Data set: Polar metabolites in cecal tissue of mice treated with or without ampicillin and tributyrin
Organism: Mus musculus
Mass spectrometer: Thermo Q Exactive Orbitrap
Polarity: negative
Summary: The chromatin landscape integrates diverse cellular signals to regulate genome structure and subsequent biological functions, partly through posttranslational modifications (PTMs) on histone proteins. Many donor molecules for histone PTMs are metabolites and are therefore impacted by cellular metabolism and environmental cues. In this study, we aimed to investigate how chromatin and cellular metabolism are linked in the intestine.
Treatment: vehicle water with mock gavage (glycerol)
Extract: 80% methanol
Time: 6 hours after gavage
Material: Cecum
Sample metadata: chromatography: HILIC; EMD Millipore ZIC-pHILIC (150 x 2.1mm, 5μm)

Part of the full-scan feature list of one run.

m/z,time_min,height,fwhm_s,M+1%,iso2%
160.025,16.53,1.6e5,12,-,-
291.072,16.53,7.6e4,10,-,-
116.929,16.53,6.3e4,27,-,-
161.009,16.53,4.1e4,21,-,-
136.991,16.53,3.4e4,12,-,-
264.036,16.53,3.3e4,25,-,-
221.060,16.56,1.3e5,19,-,-
259.971,16.56,5.5e4,10,-,-
166.054,16.56,5.3e4,93,-,-
190.036,16.56,5.2e4,16,-,-
601.163,16.57,4.6e4,19,26,-
112.052,16.59,2.9e5,81,-,-
105.019,16.59,2.3e5,27,-,-
194.997,16.59,1.9e5,14,19,-
237.989,16.59,1.4e5,14,-,-
180.931,16.59,3.6e4,21,-,-
116.983,16.59,3.4e4,19,-,-
441.070,16.60,1.1e5,14,15,5
459.032,16.60,7.3e4,12,13,-
322.045,16.63,2.0e5,16,-,-
174.947,16.63,1.1e5,95,-,-
256.977,16.63,5.3e4,25,-,-
125.900,16.63,3.6e4,12,-,-
610.167,16.63,1.2e5,16,24,7
666.064,16.63,5.7e4,16,21,6
663.050,16.63,3.8e4,14,23,8
326.989,16.66,2.3e5,14,-,-
420.022,16.66,4.3e4,8,-,-
102.028,16.66,4.3e4,16,-,-
207.015,16.66,3.8e4,21,-,-
124.007,16.69,2.6e5,12,-,-
72.998,16.69,1.5e5,10,-,-
60.009,16.69,1.3e5,106,-,-
170.997,16.69,6.1e4,29,-,-
80.963,16.69,4.3e4,14,-,-
268.013,16.69,3.4e4,14,-,-
480.982,16.70,3.7e4,14,-,-
254.913,16.72,1.9e5,27,-,-
334.880,16.72,1.4e5,25,-,-
356.999,16.72,1.3e5,19,-,-
196.951,16.72,1.2e5,15,-,-
283.024,16.72,8.3e4,14,-,-
167.002,16.72,7.1e4,17,-,-
178.940,16.72,6.3e4,15,-,-
295.024,16.72,5.6e4,25,-,-
61.008,16.72,4.0e4,12,-,-
531.920,16.73,3.8e4,17,-,-
314.905,16.75,2.1e5,33,-,-
198.918,16.75,7.3e4,87,-,-
414.846,16.75,6.9e4,13,-,-
280.013,16.75,6.5e4,21,-,-
142.975,16.75,6.4e4,25,-,-
135.945,16.75,5.3e4,17,-,-
158.925,16.75,4.9e4,15,-,-
390.901,16.75,3.4e4,12,-,-
512.823,16.76,3.5e5,17,6,4
610.800,16.76,1.1e5,17,-,-
488.878,16.76,7.1e4,15,-,-
738.985,16.76,3.6e4,15,18,-
586.855,16.76,3.5e4,15,-,-
454.977,16.76,3.4e4,17,-,-
196.895,16.79,1.7e5,19,-,-
236.903,16.79,8.0e4,23,-,-
270.029,16.79,7.5e4,31,-,-
96.939,16.79,5.7e4,21,-,-
316.023,16.79,4.8e4,21,-,-
261.038,16.79,4.6e4,13,-,-
298.004,16.79,4.5e4,52,-,-
260.026,16.79,3.5e4,15,-,-
158.082,16.79,3.3e4,41,-,-
510.861,16.79,6.9e4,25,-,-
526.835,16.79,5.5e4,25,-,-
534.804,16.79,5.0e4,27,-,-
624.810,16.79,3.4e4,21,-,-
128.010,16.82,3.8e5,31,-,-
216.928,16.82,1.5e5,85,-,-
97.001,16.82,5.6e4,25,-,-
86.025,16.82,3.4e4,8,-,-
608.839,16.82,3.8e4,21,-,-
630.821,16.82,3.4e4,29,-,-
168.991,16.85,2.3e5,15,-,-
182.997,16.85,1.4e5,15,-,-
115.040,16.85,1.0e5,328,-,-
210.008,16.85,1.0e5,23,-,-
330.879,16.85,8.7e4,35,-,-
412.882,16.85,7.4e4,27,-,-
532.845,16.86,5.4e4,31,-,-
203.104,16.88,5.9e4,17,-,-
262.057,16.88,5.2e4,10,-,-
266.968,16.88,5.1e4,17,-,-
60.977,16.88,4.5e4,54,-,-
560.141,16.89,1.9e5,17,22,-
763.193,16.89,1.6e5,15,28,9
711.221,16.89,1.2e5,17,30,9
665.216,16.89,1.1e5,17,30,8
450.839,16.89,6.7e4,40,-,-
548.818,16.89,6.5e4,33,-,-
646.794,16.89,3.9e4,29,-,-
116.072,16.91,3.8e4,168,-,-
132.964,16.95,1.8e5,19,-,-
230.991,16.95,1.6e5,19,-,-
117.008,16.95,7.3e4,19,-,-
629.136,16.95,1.6e5,15,24,6
72.998,16.98,3.7e5,17,-,-
72.993,16.98,2.8e5,21,-,-
274.025,16.98,2.6e5,13,-,-
126.031,16.98,1.9e5,269,-,-
153.000,16.98,1.0e5,27,-,-
159.011,16.98,4.8e4,13,-,-
72.999,17.01,3.0e5,10,-,-
133.064,17.01,1.8e5,13,-,-
238.977,17.01,8.0e4,19,-,-
59.014,17.01,7.4e4,23,-,-
132.915,17.01,4.2e4,10,-,-
273.061,17.01,3.8e4,8,-,-
133.114,17.01,3.5e4,15,-,-
289.033,17.04,1.5e5,17,-,-
252.973,17.04,5.2e4,10,-,-
73.030,17.07,3.9e4,27,-,-
232.902,17.11,7.9e4,91,-,-
124.040,17.11,5.4e4,606,-,-
132.030,17.11,5.3e4,10,-,-
772.220,17.11,5.3e4,15,33,10
295.024,17.14,6.9e4,19,-,-
192.052,17.14,6.6e4,15,-,-
625.950,17.14,1.5e5,17,12,4
603.966,17.14,7.8e4,15,9,-
641.923,17.14,7.5e4,19,12,13
723.920,17.14,4.7e4,17,23,-
297.012,17.17,9.4e4,58,-,-
270.029,17.17,6.3e4,23,-,-
189.052,17.17,5.9e4,15,-,-
236.903,17.17,5.0e4,13,-,-
61.008,17.17,3.8e4,19,-,-
535.038,17.18,2.5e5,17,17,5
573.964,17.18,1.0e5,17,23,18
527.971,17.18,6.8e4,17,13,-
543.946,17.18,3.7e4,19,-,-
402.995,17.20,2.9e5,15,10,-
146.010,17.20,1.3e5,13,-,-
230.997,17.20,5.7e4,19,-,-
500.973,17.21,5.4e4,15,9,-
74.025,17.23,1.2e5,17,-,-
170.997,17.23,5.3e4,21,-,-
367.020,17.23,4.0e4,14,-,-
280.013,17.23,3.4e4,19,-,-
142.051,17.27,5.5e4,704,-,-
61.008,17.27,4.6e4,10,-,-
194.997,17.27,4.4e4,17,-,-
193.035,17.27,3.8e4,21,-,-
106.995,17.27,3.3e4,10,-,-
685.008,17.27,1.6e5,15,18,4
587.031,17.27,9.7e4,14,17,6
700.982,17.27,8.1e4,15,18,11
782.985,17.27,5.2e4,15,18,-
722.964,17.27,3.6e4,15,16,11
106.041,17.30,2.9e5,8,-,-
59.014,17.30,5.4e4,12,-,-
125.900,17.30,4.3e4,14,-,-
145.051,17.30,3.8e4,14,-,-
603.004,17.31,5.7e4,15,19,8
110.036,17.33,3.8e4,21,-,-
86.025,17.33,3.7e4,10,-,-
460.028,17.34,9.3e4,16,-,-
453.070,17.34,9.2e4,16,18,-
482.011,17.34,6.4e4,17,17,-
579.988,17.34,4.2e4,16,15,-
497.985,17.34,3.4e4,16,-,-
117.019,17.36,1.4e5,12,-,-
241.012,17.36,6.5e4,17,-,-
240.018,17.36,4.5e4,19,-,-
79.957,17.36,4.1e4,12,-,-
328.937,17.36,3.5e4,21,-,-
75.009,17.40,3.2e5,115,-,-
123.902,17.40,1.0e5,255,-,-
168.034,17.40,4.2e4,16,-,-
423.022,17.43,2.7e5,14,14,-
202.997,17.43,6.8e4,46,-,-
496.076,17.43,7.1e4,29,20,5
106.041,17.46,3.2e5,8,-,-
422.026,17.46,7.6e4,16,-,-
209.019,17.46,4.5e4,21,-,-
132.057,17.46,4.2e4,8,-,-
92.026,17.46,3.8e4,8,-,-
152.986,17.49,3.2e5,17,-,-
242.034,17.49,8.0e4,21,-,-
126.003,17.49,7.4e4,12,-,-
176.020,17.49,4.0e4,17,-,-
132.030,17.53,6.4e4,37,-,-
59.014,17.53,6.0e4,37,-,-
61.009,17.53,4.7e4,12,-,-
425.081,17.53,4.4e4,21,-,-
228.997,17.53,3.8e4,25,-,-
742.070,17.53,1.1e5,15,25,-
62.997,17.56,1.7e5,470,-,-
79.957,17.56,8.7e4,14,-,-
125.900,17.56,4.4e4,10,-,-
241.060,17.59,5.9e4,39,-,-
106.981,17.59,5.9e4,17,-,-
175.036,17.59,4.1e4,17,-,-
98.967,17.59,3.4e4,73,-,-
467.045,17.60,5.0e4,19,14,7
126.031,17.62,1.2e5,12,-,-
261.007,17.62,4.3e4,23,-,-
456.023,17.63,1.5e5,14,11,5
519.053,17.63,4.3e4,14,18,5
381.985,17.65,1.2e5,17,-,-
198.992,17.65,6.0e4,19,-,-
130.087,17.65,4.0e4,82,-,-
128.010,17.69,3.6e5,33,-,-
357.000,17.69,7.8e4,19,-,-
393.008,17.72,7.5e4,23,-,-
213.008,17.72,6.2e4,27,-,-
125.900,17.72,4.0e4,8,-,-
188.020,17.72,3.8e4,17,-,-
287.089,17.72,3.5e4,112,-,-
445.016,17.72,4.1e4,15,10,-
121.030,17.75,1.1e5,79,-,-
154.975,17.75,6.7e4,15,-,-
313.035,17.75,4.4e4,54,-,-
60.977,17.75,4.0e4,25,-,-
275.089,17.78,9.0e4,14,-,-
356.047,17.78,8.6e4,37,-,-
188.982,17.78,6.4e4,25,-,-
72.993,17.78,4.5e4,59,-,-
116.929,17.82,9.0e4,46,-,-
71.014,17.82,5.3e4,42,-,-
100.988,17.85,5.1e4,8,-,-
125.900,17.85,3.9e4,10,-,-
255.233,17.85,3.4e4,83,-,-
653.157,17.85,3.4e4,15,28,11
111.009,17.88,1.1e5,21,-,-
118.966,17.88,3.9e4,48,-,-
744.086,17.89,1.2e5,16,27,7
165.040,17.91,3.3e5,31,-,-
170.991,17.91,2.3e5,23,-,-
118.999,17.91,1.4e5,27,-,-
120.994,17.91,9.4e4,19,-,-
149.009,17.91,7.0e4,16,-,-
146.961,17.91,5.4e4,62,-,-
130.984,17.91,5.1e4,65,-,-
546.076,17.92,5.8e4,16,47,-
112.052,17.94,2.2e5,27,-,-
289.068,17.94,1.4e5,17,11,-
271.057,17.94,9.8e4,16,-,-
232.993,17.94,5.5e4,19,-,-
77.004,17.94,4.4e4,17,-,-
61.008,17.94,4.4e4,25,-,-
313.004,17.94,4.2e4,21,-,-
204.999,17.94,3.4e4,23,-,-
643.118,17.95,8.7e4,17,22,14
554.063,17.95,3.6e4,16,48,-
111.009,17.98,1.1e5,6,-,-
207.992,17.98,4.5e4,16,-,-
185.007,17.98,3.3e4,36,-,-
164.957,18.01,2.4e5,66,-,-
125.900,18.01,3.8e4,10,-,-
205.035,18.04,1.1e5,17,-,-
232.000,18.04,9.3e4,19,-,-
190.036,18.04,9.0e4,14,-,-
192.023,18.04,8.5e4,34,-,-
338.067,18.07,6.8e4,13,-,-
206.082,18.07,3.8e4,83,-,-
168.981,18.11,3.7e5,17,4,5
243.018,18.11,6.1e4,19,-,-
731.106,18.14,1.2e5,9,27,-
655.112,18.14,8.2e4,9,-,-
693.064,18.14,4.9e4,11,30,-
753.086,18.14,4.8e4,9,22,-
456.136,18.14,4.7e4,13,21,-
791.040,18.14,4.2e4,9,34,-
709.122,18.17,1.7e5,11,26,12
588.075,18.17,1.5e5,15,20,-
769.060,18.17,1.2e5,11,29,18
236.023,18.20,5.8e4,15,-,-
153.001,18.20,4.9e4,9,-,-
671.084,18.20,2.7e5,13,25,15
747.078,18.20,2.3e5,11,27,19
807.015,18.20,5.5e4,13,35,-
306.568,18.23,3.8e4,19,-,-
610.114,18.23,2.2e5,11,-,-
785.033,18.23,1.4e5,15,34,29
709.040,18.23,1.3e5,13,23,25
679.068,18.23,4.3e4,13,71,-
320.062,18.26,7.9e4,9,11,-
261.073,18.26,6.6e4,11,-,-
275.088,18.26,3.9e4,13,-,-
61.008,18.26,3.3e4,6,-,-
822.989,18.27,9.0e4,11,30,34
698.049,18.27,5.1e4,11,-,-
736.045,18.27,4.4e4,11,86,-
699.049,18.27,3.7e4,11,-,-
717.063,18.27,3.7e4,9,73,-
482.102,18.27,3.5e4,13,-,-
669.058,18.27,3.3e4,15,-,-
306.067,18.29,1.3e5,17,-,-
306.076,18.29,1.0e5,13,13,-
272.089,18.29,5.1e4,15,-,-
304.061,18.29,3.7e4,17,-,-
195.051,18.29,3.6e4,61,-,-
482.961,18.30,1.5e5,17,12,-
706.035,18.30,1.5e5,9,50,17
667.064,18.30,6.8e4,15,-,-
706.537,18.30,6.1e4,9,121,-
687.557,18.30,5.3e4,9,45,-
717.027,18.30,3.9e4,11,58,-
755.023,18.30,3.8e4,11,63,-
111.009,18.32,3.3e5,13,5,-
131.035,18.32,4.7e4,90,-,-
808.974,18.33,9.6e4,13,38,32
725.515,18.33,5.9e4,7,48,-
860.944,18.33,5.5e4,13,39,-
793.973,18.33,5.3e4,7,63,-
774.001,18.33,5.2e4,9,71,29
668.062,18.33,4.8e4,17,-,-
812.953,18.33,3.7e4,7,-,-
554.124,18.36,1.5e5,15,23,9
762.970,18.36,5.2e4,11,31,59
469.204,18.36,4.7e4,9,-,-
324.047,18.38,1.5e5,10,20,-
170.021,18.38,1.1e5,23,-,-
239.140,18.38,5.7e4,94,-,-
293.176,18.38,4.5e4,75,-,-
60.977,18.38,4.4e4,42,-,-
343.025,18.42,1.5e5,10,-,-
98.956,18.48,1.3e5,17,-,-
442.018,18.49,4.6e4,19,-,-
180.922,18.51,1.0e5,18,-,-
129.014,18.51,4.1e4,39,-,-
109.041,18.55,1.7e5,70,-,-
145.014,18.55,1.3e5,37,-,-
302.839,18.55,5.8e4,16,-,-
137.036,18.55,3.9e4,44,-,-
134.916,18.55,3.8e4,16,-,-
572.707,18.55,4.1e4,25,-,-
72.998,18.58,1.1e5,29,-,-
94.981,18.58,9.2e4,41,-,-
154.915,18.58,5.2e4,23,-,-
119.035,18.58,4.0e4,510,-,-
84.991,18.61,1.3e5,100,-,-
180.931,18.61,1.1e5,38,-,-
131.083,18.61,9.7e4,27,-,-
129.007,18.61,4.7e4,23,-,-
198.905,18.61,4.5e4,25,-,-
61.008,18.61,4.4e4,14,-,-
125.979,18.61,3.5e4,29,-,-
352.831,18.61,3.5e4,22,-,-
488.746,18.62,6.7e4,25,9,43
602.718,18.62,6.1e4,25,-,-
460.751,18.62,3.7e4,27,-,-
268.887,18.64,1.7e5,22,-,-
282.867,18.64,6.0e4,18,-,-
296.882,18.64,6.0e4,22,-,-
352.849,18.64,5.9e4,20,-,-
270.886,18.64,4.0e4,22,-,-
518.756,18.65,7.1e4,25,-,-
490.762,18.65,5.1e4,25,6,44
686.680,18.65,3.9e4,25,10,-
238.877,18.68,2.8e5,22,-,-
106.041,18.68,2.0e5,25,-,-
72.970,18.68,2.0e5,31,-,-
139.976,18.68,1.8e5,20,-,-
126.031,18.68,1.6e5,568,-,-
350.833,18.68,1.4e5,20,-,-
236.861,18.68,1.4e5,22,-,-
322.838,18.68,1.1e5,20,-,-
212.921,18.68,9.7e4,22,-,-
182.910,18.68,8.6e4,25,-,-
102.963,18.68,8.1e4,31,-,-
107.036,18.68,7.6e4,18,-,-
240.875,18.68,6.2e4,22,-,-
320.822,18.68,5.9e4,22,-,-
118.958,18.68,4.0e4,25,-,-
144.955,18.71,3.6e5,25,-,-
160.949,18.71,1.5e5,29,-,-
184.926,18.71,7.7e4,23,-,-
312.937,18.71,6.0e4,16,-,-
118.931,18.74,4.7e4,25,-,-
296.963,18.77,3.7e4,16,-,-
61.008,18.77,3.5e4,8,-,-
502.782,18.78,3.5e4,14,10,35
472.772,18.78,3.4e4,14,-,-
139.976,18.81,1.6e5,12,-,-
72.999,18.81,1.3e5,12,-,-
306.864,18.81,7.8e4,14,-,-
97.984,18.81,4.9e4,31,-,-
304.848,18.81,4.0e4,14,-,-
123.057,18.81,3.7e4,104,-,-
336.875,18.81,3.6e4,12,-,-
168.067,18.81,3.6e4,39,-,-
222.903,18.84,2.0e5,14,-,-
252.913,18.84,1.1e5,16,-,-
334.859,18.84,9.4e4,12,-,-
220.887,18.84,7.9e4,14,-,-
280.908,18.84,5.0e4,12,-,-
182.931,18.84,4.1e4,14,-,-
168.952,18.87,1.2e5,16,-,-
196.947,18.87,9.7e4,16,-,-
290.890,18.87,9.5e4,12,-,-
138.942,18.87,7.9e4,16,-,-
